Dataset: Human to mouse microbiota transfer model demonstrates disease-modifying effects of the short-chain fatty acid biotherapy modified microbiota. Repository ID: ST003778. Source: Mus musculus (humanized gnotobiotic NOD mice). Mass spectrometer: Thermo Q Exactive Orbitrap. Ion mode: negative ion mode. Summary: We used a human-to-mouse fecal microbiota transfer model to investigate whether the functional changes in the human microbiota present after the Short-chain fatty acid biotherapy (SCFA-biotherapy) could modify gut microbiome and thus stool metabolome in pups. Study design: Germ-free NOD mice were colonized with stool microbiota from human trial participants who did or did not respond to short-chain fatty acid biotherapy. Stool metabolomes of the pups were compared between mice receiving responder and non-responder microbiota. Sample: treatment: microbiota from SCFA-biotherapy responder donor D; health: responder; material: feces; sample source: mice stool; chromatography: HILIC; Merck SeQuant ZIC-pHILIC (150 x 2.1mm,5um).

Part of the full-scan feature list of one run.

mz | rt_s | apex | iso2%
159.1025 | 369 | 4.3e5 | -
596.2374 | 369 | 3.9e5 | -
252.1352 | 369 | 3.4e5 | -
226.0177 | 369 | 3.3e5 | -
247.1188 | 370 | 1.3e6 | -
307.0710 | 370 | 7.4e5 | -
225.0402 | 370 | 6.0e5 | -
96.9696 | 370 | 3.3e5 | -
320.0775 | 370 | 3.2e5 | -
222.0882 | 370 | 2.9e5 | -
157.0504 | 370 | 2.8e5 | -
130.0871 | 370 | 2.8e5 | -
380.0982 | 370 | 2.8e5 | -
205.0714 | 370 | 2.8e5 | -
91.0219 | 371 | 2.1e6 | -
217.0717 | 371 | 7.8e5 | -
308.0765 | 371 | 3.6e5 | -
101.0242 | 371 | 3.4e5 | -
609.1444 | 371 | 3.2e5 | -
255.0179 | 371 | 3.1e5 | -
327.1198 | 371 | 2.9e5 | -
235.0719 | 371 | 2.7e5 | -
158.0820 | 373 | 7.2e5 | -
259.1183 | 373 | 3.2e5 | -
204.0332 | 373 | 2.5e5 | -
242.0665 | 373 | 7.4e5 | -
102.0640 | 373 | 4.5e5 | -
159.0297 | 373 | 3.4e5 | -
269.0061 | 374 | 4.6e5 | -
310.0924 | 376 | 9.5e5 | -
283.0625 | 378 | 2.9e5 | -
332.0414 | 379 | 3.3e5 | -
144.9752 | 380 | 1.1e6 | -
389.1235 | 381 | 6.2e5 | -
376.1034 | 383 | 2.6e5 | -
261.1348 | 383 | 2.6e5 | -
194.0490 | 383 | 1.0e6 | -
304.6143 | 383 | 3.3e5 | -
269.1022 | 384 | 5.2e5 | -
353.0488 | 384 | 3.6e5 | -
322.1415 | 384 | 3.0e5 | -
283.0946 | 385 | 3.0e5 | -
116.0715 | 386 | 5.3e5 | -
282.6399 | 388 | 6.5e5 | -
290.6375 | 391 | 3.9e5 | -
282.1380 | 392 | 1.8e6 | -
243.0506 | 393 | 2.9e5 | -
317.1357 | 395 | 2.8e5 | -
106.0409 | 397 | 4.2e5 | -
341.1462 | 397 | 2.5e5 | -
316.0466 | 399 | 2.6e5 | -
253.0226 | 400 | 2.8e5 | -
100.9854 | 401 | 2.4e6 | -
87.0450 | 401 | 1.2e6 | -
316.6328 | 401 | 4.2e5 | -
289.1281 | 402 | 1.4e6 | -
108.9960 | 402 | 4.9e5 | -
465.3029 | 402 | 2.8e5 | -
166.9572 | 404 | 3.2e5 | -
94.9804 | 405 | 1.4e6 | -
87.0449 | 406 | 1.3e6 | -
289.6296 | 406 | 4.1e5 | -
184.9676 | 407 | 3.6e5 | -
122.9674 | 408 | 4.7e5 | -
188.9391 | 410 | 4.5e5 | -
91.0219 | 411 | 1.3e6 | -
267.1336 | 412 | 4.1e5 | -
94.9804 | 415 | 1.5e6 | -
285.0612 | 418 | 2.9e5 | -
94.9804 | 421 | 1.6e6 | -
304.1166 | 424 | 1.8e6 | -
536.2653 | 424 | 4.3e5 | -
296.1630 | 427 | 3.2e5 | -
135.9708 | 429 | 1.1e6 | -
322.1155 | 434 | 3.1e5 | -
517.2848 | 436 | 2.6e5 | -
87.0450 | 438 | 2.0e6 | -
94.9804 | 438 | 1.7e6 | -
143.1075 | 439 | 7.6e5 | -
109.0405 | 441 | 8.5e5 | -
145.0509 | 441 | 6.5e5 | -
123.0562 | 441 | 3.6e5 | -
87.0449 | 442 | 1.9e6 | -
267.0298 | 442 | 6.2e5 | -
283.0942 | 442 | 3.6e5 | -
513.2719 | 442 | 2.6e5 | -
268.9969 | 443 | 5.6e5 | -
269.0847 | 443 | 3.8e5 | -
532.3026 | 443 | 3.5e5 | -
150.9891 | 443 | 3.1e5 | -
317.6402 | 444 | 1.3e6 | -
809.4674 | 444 | 2.8e5 | -
269.1019 | 445 | 3.4e5 | -
203.1287 | 445 | 3.1e5 | -
323.6259 | 446 | 1.5e6 | -
531.3004 | 446 | 9.5e5 | -
375.2900 | 446 | 4.6e5 | -
221.1544 | 446 | 3.7e5 | -
360.1084 | 446 | 2.8e5 | -
198.0406 | 446 | 2.6e5 | -
